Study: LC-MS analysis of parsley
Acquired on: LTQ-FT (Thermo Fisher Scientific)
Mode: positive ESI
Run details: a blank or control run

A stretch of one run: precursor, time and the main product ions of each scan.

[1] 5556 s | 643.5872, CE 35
TALL (> 20 %) at m/z 209.0118; 379.3264; 399.3505; 453.0921; 481.3196; 492.2260; 539.7408; 553.0815; 566.3748; 582.5654; 601.5650; 608.8824; 614.5397; 626.0594; 626.8250; 627.6392.
MEDIUM (5–20 %) at m/z 207.1298; 341.2771; 398.1632; 404.3004; 430.5093; 437.1953; 443.0839; 446.3032; 459.6606; 462.2968; 496.3965; 509.0615; 531.5651; 542.6418; 561.0680; 571.4052; 585.5718; 595.3306; 617.1109; 635.0549.

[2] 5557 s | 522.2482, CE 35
TALL (> 20 %) at m/z 462.4122; 478.5308; 503.3677; 504.4908; 505.1965.
MEDIUM (5–20 %) at m/z 209.9623; 349.3157; 350.1054; 374.3186; 379.7549; 390.2930; 398.9540; 408.1173; 431.4899; 433.6546; 434.3909; 448.4714; 449.4495; 460.8853; 463.5253; 464.4453; 473.3165; 499.4456.
SHORT (≤ 5 %) at m/z 219.1373; 248.0026; 280.1591; 290.7830; 344.1973; 345.2319; 351.4325; 406.7150; 420.2313; 439.0687; 452.1711; 476.3497; 477.4885.

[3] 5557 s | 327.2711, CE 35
TALL (> 20 %) at m/z 311.2003.
MEDIUM (5–20 %) at m/z 250.8670; 252.8908; 255.0530; 283.1855.
SHORT (≤ 5 %) at m/z 123.0450; 131.0733; 171.1354; 181.0166; 182.9627; 197.2515; 199.1045; 215.1639; 239.0887; 241.0634; 271.1000; 293.2871.

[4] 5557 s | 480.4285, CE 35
TALL (> 20 %) at m/z 420.4069; 422.3216; 462.3365; 463.3276.
MEDIUM (5–20 %) at m/z 138.9648; 183.0877; 192.8732; 198.1515; 254.1028; 264.0658; 274.2887; 279.3405; 285.1535; 321.2498; 322.6756; 331.3467; 335.3214; 338.0705; 340.1254; 341.2170; 346.2957; 348.1835; 360.2801; 366.0840; 373.2354; 381.3938; 391.4253; 392.2868; 400.3327; 406.2425; 409.7582; 421.2700; 426.4474; 436.3159; 444.3238; 461.4076.

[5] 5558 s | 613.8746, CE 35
TALL (> 20 %) at m/z 197.0612; 253.1036; 293.2698; 297.2181; 307.1554; 321.0429; 337.1191; 351.1753; 355.2090; 359.3489; 367.1484; 369.2191; 381.2706; 382.1755; 383.2599; 391.2231; 407.1604; 413.3729; 415.1777; 423.1517; 425.4426; 441.3802; 453.4675; 467.0594; 469.3644; 525.3467; 527.2173; 546.3285; 553.5901; 556.3408; 561.2967; 567.4714; 568.1303; 578.2412; 595.4962; 596.4687.

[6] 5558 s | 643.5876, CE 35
TALL (> 20 %) at m/z 281.0575; 293.3456; 311.3560; 383.2874; 405.4375; 523.1724; 545.4059; 555.4335; 569.3886; 571.6669; 582.7014; 583.5369; 585.2911; 607.8262; 625.3754.
MEDIUM (5–20 %) at m/z 339.1930; 353.3126; 365.1062; 369.3508; 379.4684; 392.9005; 397.1423; 421.2923; 425.5040; 446.0735; 455.5454; 483.1007; 495.4215; 497.2651; 525.3929; 586.1956; 598.3644; 599.3062; 605.4919; 609.7455; 615.0931.

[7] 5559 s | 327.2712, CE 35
TALL (> 20 %) at m/z 311.2023.
MEDIUM (5–20 %) at m/z 197.0758; 251.0311; 252.9391; 255.1601.
SHORT (≤ 5 %) at m/z 128.8935; 137.0343; 144.8595; 175.0958; 183.1091; 185.0742; 200.9796; 227.1348; 229.2072; 249.2308; 269.0491; 312.0517.

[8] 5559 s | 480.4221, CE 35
TALL (> 20 %) at m/z 418.8230; 420.2258; 422.4171; 423.3216; 435.2589; 448.8965; 462.4735; 463.3546.
MEDIUM (5–20 %) at m/z 156.8758; 251.1593; 291.0822; 293.0345; 306.1589; 321.3372; 323.0742; 336.2108; 350.2575; 364.3256; 365.1342; 366.3098; 378.2832; 380.2649; 392.0366; 406.3411; 407.3087; 408.6810; 419.4402; 421.1398; 433.2655; 434.3733; 436.2428; 447.2576; 449.7698; 452.1469; 458.1185; 461.7419.

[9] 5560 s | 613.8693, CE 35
TALL (> 20 %) at m/z 335.3537; 395.2516; 480.9869; 523.0361; 553.1580; 555.5031; 577.7526; 578.6981; 595.5316; 596.3536.
MEDIUM (5–20 %) at m/z 211.1143; 223.1743; 251.2855; 253.0362; 279.1310; 290.1358; 307.1651; 309.2946; 311.3100; 319.1122; 324.9091; 326.9901; 343.1922; 347.0059; 355.1854; 383.2072; 411.4214; 423.2394; 439.2736; 456.1029; 487.5199; 525.4370; 539.4603; 564.3262; 565.5248; 582.5095.

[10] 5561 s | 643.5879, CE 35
TALL (> 20 %) at m/z 248.9492; 254.9456; 267.2110; 295.1529; 313.2543; 333.3554; 355.3159; 365.3412; 383.3494; 385.3491; 389.4252; 396.9636; 421.2631; 425.3083; 433.4481; 441.4996; 457.2670; 468.9725; 480.9856; 511.5371; 513.0241; 516.5474; 527.3087; 541.6112; 555.3555; 557.3500; 583.6784; 584.7511; 597.1442; 607.3618; 608.4525; 609.3969; 615.2584; 624.9187; 625.6317; 626.3659.

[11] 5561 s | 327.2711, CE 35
TALL (> 20 %) at m/z 311.1762.
MEDIUM (5–20 %) at m/z 183.0247; 250.9063; 252.9426; 254.9905; 312.1622.
SHORT (≤ 5 %) at m/z 122.8368; 131.0552; 136.9963; 143.0397; 157.0819; 165.1312; 171.0186; 174.9689; 181.0535; 185.1349; 197.0951; 229.0558; 248.8161; 287.9357; 293.2264; 297.2889; 298.1428.

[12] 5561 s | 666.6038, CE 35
TALL (> 20 %) at m/z 281.3159; 324.9775; 327.2338; 337.0999; 363.2386; 365.4288; 389.2557; 394.7076; 411.3533; 423.1376; 479.4829; 493.7188; 535.4442; 537.6971; 551.3614; 579.4910; 593.3331; 607.3942; 609.5525; 618.2777; 631.6635; 648.7066; 649.5241.
MEDIUM (5–20 %) at m/z 267.2692; 287.1820; 311.3004; 319.2469; 335.2879; 361.2982; 381.1455; 399.1750; 453.2763; 533.1428; 580.6233; 621.5101; 650.1461.

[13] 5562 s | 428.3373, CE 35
TALL (> 20 %) at m/z 379.0988; 392.3024; 410.3003; 411.1937.
MEDIUM (5–20 %) at m/z 133.0224; 201.1566; 202.8543; 204.9963; 217.9631; 239.8937; 266.3019; 283.2378; 296.3525; 335.1526; 338.3133; 340.2318; 351.1864; 361.2399; 364.7190; 368.4370; 369.2617; 370.2307; 382.0685; 383.0175; 393.3842; 397.0699; 409.2656; 414.2228.
SHORT (≤ 5 %) at m/z 154.8075; 208.2036; 238.1540; 276.2338; 283.9554; 310.3496; 311.3869; 322.9875.

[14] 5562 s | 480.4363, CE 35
TALL (> 20 %) at m/z 422.4183; 462.3138.
MEDIUM (5–20 %) at m/z 246.8589; 265.0704; 313.1699; 321.1943; 361.3561; 391.1898; 393.4581; 417.0782; 418.6612; 421.3058; 423.1366; 434.2874; 438.8322; 463.4864.
SHORT (≤ 5 %) at m/z 184.9902; 196.1459; 207.2148; 235.0362; 242.2998; 257.1120; 306.2616; 307.2545; 320.3026; 341.1704; 342.3257; 357.2222; 360.3183; 365.0156; 377.1653; 403.4363; 404.4637; 417.9422; 420.3969; 431.0180.

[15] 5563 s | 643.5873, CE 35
TALL (> 20 %) at m/z 341.2336; 391.8802; 401.3087; 411.3810; 437.2354; 513.4769; 541.5567; 546.4171; 555.2486; 569.4103; 583.6821; 585.2458; 599.5694; 607.2717; 608.2687; 625.4476.
MEDIUM (5–20 %) at m/z 253.2314; 295.1276; 308.1968; 309.2541; 323.1817; 355.1060; 365.2786; 369.2980; 415.2861; 441.2067; 467.3619; 469.3354; 481.2867; 495.2429; 505.5178; 511.3970; 553.8632; 567.1517; 571.3444; 611.7053.

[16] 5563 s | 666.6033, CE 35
TALL (> 20 %) at m/z 421.0890; 467.4009; 493.3094; 551.2941; 599.4304; 607.4509; 649.4575.
MEDIUM (5–20 %) at m/z 281.2085; 291.3020; 293.1772; 307.2381; 309.2077; 363.3835; 383.3780; 404.3851; 417.1729; 465.2019; 479.4908; 495.3888; 507.4713; 519.5372; 531.6169; 535.2969; 547.6786; 557.5098; 561.8185; 563.7896; 577.3500; 579.4739; 609.5094; 621.2779; 625.5261; 630.8845; 644.8752; 648.7463; 650.4584.

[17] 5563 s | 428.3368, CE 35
TALL (> 20 %) at m/z 410.3240.
MEDIUM (5–20 %) at m/z 129.0034; 185.1328; 225.1813; 242.1763; 301.2833; 310.0421; 313.1302; 314.1782; 319.1083; 322.2964; 337.8191; 351.3652; 365.1959; 371.3207; 382.2495; 383.3795; 384.4687; 397.1967; 411.4402.
SHORT (≤ 5 %) at m/z 148.8977; 169.1728; 197.0489; 237.2560; 250.2621; 277.2467; 279.1675; 297.0983; 303.2897; 314.9156; 369.2988; 370.3354; 376.2483; 386.7204; 390.4751; 393.3376.

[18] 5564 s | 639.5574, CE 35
TALL (> 20 %) at m/z 387.3082; 389.2615; 406.7853; 579.3182; 611.8373; 621.4113.
MEDIUM (5–20 %) at m/z 265.2386; 267.3114; 305.0649; 311.2875; 319.1647; 339.2692; 341.1221; 351.2819; 356.9104; 365.3105; 369.2963; 373.3666; 377.4443; 383.2330; 393.4365; 406.0382; 417.3332; 465.4334; 493.2693; 507.4603; 519.2980; 551.4487; 563.3831; 565.3057; 581.2808; 593.3201; 604.4836; 611.1749; 618.4816; 622.4138.

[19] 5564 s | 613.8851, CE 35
TALL (> 20 %) at m/z 553.2857; 595.3886; 596.4173.
MEDIUM (5–20 %) at m/z 197.0601; 211.2087; 252.9333; 265.1675; 281.2903; 291.1840; 293.0199; 295.2737; 321.3134; 323.2670; 325.1478; 351.4156; 355.1317; 367.3046; 368.3604; 369.1663; 379.3303; 381.2693; 383.2188; 384.2344; 411.3765; 423.3559; 441.4064; 453.3082; 483.3874; 513.4195; 523.1503; 539.0641; 555.5425; 562.8494; 577.6271; 578.3102; 583.0269.

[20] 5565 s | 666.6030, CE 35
TALL (> 20 %) at m/z 578.4367; 606.6219; 648.3464; 649.3216.
MEDIUM (5–20 %) at m/z 212.8127; 240.1774; 249.0887; 272.1466; 294.3635; 336.2856; 339.3621; 345.1837; 361.1744; 382.2297; 401.1952; 418.3267; 419.4666; 448.3906; 456.4089; 506.5779; 521.2430; 533.3878; 550.5121; 561.6124; 566.4547; 579.3982; 587.6589; 588.5283; 592.4385; 595.6260; 605.2634; 607.4806; 617.5079; 622.9135; 631.4378; 634.3635.

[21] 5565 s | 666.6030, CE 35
TALL (> 20 %) at m/z 312.2169; 377.2708; 435.4404; 447.5233; 465.4057; 489.2908; 537.6134; 593.3775; 609.5053; 649.5164; 650.3992.
MEDIUM (5–20 %) at m/z 191.2144; 302.8604; 309.1947; 335.2606; 349.2619; 363.3486; 367.2910; 375.2691; 378.8201; 399.3475; 437.3261; 457.5438; 461.3865; 477.3539; 509.5691; 521.6055; 561.5348; 579.6335; 599.4367; 607.5584; 622.1859; 623.4860; 630.9116; 635.3173; 651.3359.

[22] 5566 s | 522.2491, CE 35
TALL (> 20 %) at m/z 435.5024; 463.4159; 465.3450; 477.3559; 487.4443; 504.6071; 505.5547; 506.4505.
MEDIUM (5–20 %) at m/z 253.1839; 264.1140; 277.0433; 279.1744; 307.3500; 309.2719; 322.8669; 337.1971; 347.3263; 351.1531; 365.2379; 366.7270; 375.2675; 377.1049; 386.3259; 391.2589; 407.2718; 409.1716; 419.3151; 420.8334; 421.5177; 433.1945; 434.8336; 449.4343; 461.3229; 479.4247; 481.4164; 495.2534.

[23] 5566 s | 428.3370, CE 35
TALL (> 20 %) at m/z 297.7475; 361.4410; 368.2739; 369.2937; 386.8821; 397.4751; 410.3630; 411.2278.
MEDIUM (5–20 %) at m/z 141.0742; 153.1287; 159.1042; 180.0564; 182.9731; 186.1566; 222.0220; 233.1692; 236.9760; 238.2112; 238.9277; 240.1961; 268.0140; 309.1161; 321.2171; 337.0103; 338.3334; 365.3138; 366.3545; 374.8257; 377.2804; 379.3228; 382.3693; 384.1366; 392.3087; 400.0368; 404.8170; 418.6566.

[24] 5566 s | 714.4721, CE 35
TALL (> 20 %) at m/z 353.2250; 439.2115; 447.4481; 448.4617; 526.2979; 568.2701; 609.7635; 614.6019; 625.2964; 640.0076; 654.4680; 655.6805; 658.5413; 660.9722; 668.6246; 682.4053; 695.3351; 696.2971; 697.6377; 698.6642.
MEDIUM (5–20 %) at m/z 305.1824; 319.9397; 372.6738; 386.9920; 429.2719; 452.1130; 455.5341; 457.0715; 463.4542; 503.4888; 509.6663; 563.8657; 620.7212; 636.3757; 647.5394; 672.5117.

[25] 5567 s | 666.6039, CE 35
TALL (> 20 %) at m/z 592.0436; 630.2061; 648.4841; 649.3900.
MEDIUM (5–20 %) at m/z 311.3654; 319.3766; 395.0439; 408.8317; 422.3500; 433.1813; 462.1957; 478.3265; 486.3682; 535.9255; 537.3852; 547.3107; 571.4858; 576.4394; 577.6449; 578.3046; 588.8527; 598.6105; 604.5652; 606.4448; 620.2358; 631.5747; 634.1475; 635.3577.
SHORT (≤ 5 %) at m/z 288.0297; 300.1744; 365.2794; 465.2071; 493.3939; 545.6258; 550.6176; 636.6298.

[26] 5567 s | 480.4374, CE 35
TALL (> 20 %) at m/z 348.3973; 349.2809; 375.1322; 382.2254; 393.4716; 418.3951; 419.2124; 420.2167; 421.2733; 423.3606; 462.5239; 463.4801.
MEDIUM (5–20 %) at m/z 151.1217; 165.0870; 197.1006; 221.0113; 263.9054; 267.1872; 277.2818; 303.8937; 335.2809; 336.2573; 337.7606; 350.0823; 394.1873; 406.2811; 422.5075; 425.1723; 436.3981; 437.0263; 444.1197; 444.7253; 445.9414; 450.2683; 451.2345; 471.0018.

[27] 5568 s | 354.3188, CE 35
TALL (> 20 %) at m/z 313.1653; 331.0192; 336.2509.
MEDIUM (5–20 %) at m/z 295.1956.
SHORT (≤ 5 %) at m/z 266.1384; 266.9935; 294.2126; 308.2098; 319.2867; 337.3337.

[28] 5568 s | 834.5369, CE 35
TALL (> 20 %) at m/z 335.3380; 539.1540; 561.2272; 573.4586; 591.3795; 799.3259; 817.1756.
MEDIUM (5–20 %) at m/z 261.2950; 267.2401; 353.2757; 356.9847; 361.1068; 429.2341; 603.4027; 608.0572; 772.2477; 774.6227; 781.1164; 790.1965; 816.3464.
SHORT (≤ 5 %) at m/z 280.9946; 324.1852; 447.1910; 450.9375; 464.9138; 465.5637; 469.3201; 544.9091; 546.5050; 585.4569; 732.4215; 746.6817; 753.3369; 756.6649; 760.4167; 804.3302.

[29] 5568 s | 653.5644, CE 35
TALL (> 20 %) at m/z 635.3965.
MEDIUM (5–20 %) at m/z 311.2214; 323.3408; 351.0734; 353.3585; 369.2645; 381.3323; 383.0991; 389.2591; 403.2076; 423.3471; 467.4963; 481.1924; 506.0934; 521.2805; 523.5214; 550.9105; 565.2836; 593.5279; 617.8925; 636.6022.
SHORT (≤ 5 %) at m/z 187.0351; 201.0858; 270.9005; 335.2964; 337.3735; 347.1548; 387.0332; 393.2053; 408.7296; 425.1920; 465.5618; 507.5165; 549.4720; 551.5773; 625.0283.

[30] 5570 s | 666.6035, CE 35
TALL (> 20 %) at m/z 311.3478; 480.9565; 520.6152; 606.5030; 607.3878; 630.7027; 631.3237; 648.6660; 649.4506.
MEDIUM (5–20 %) at m/z 229.2096; 255.1031; 264.0850; 321.2914; 322.2011; 340.0449; 350.2616; 351.3452; 365.2133; 419.4139; 450.2281; 462.7646; 478.5624; 492.4048; 553.5626; 562.5541; 565.2586; 567.5526; 579.0389; 581.6358; 592.1913; 599.4957; 609.7571; 613.4499; 614.3856; 623.0489; 628.7672.
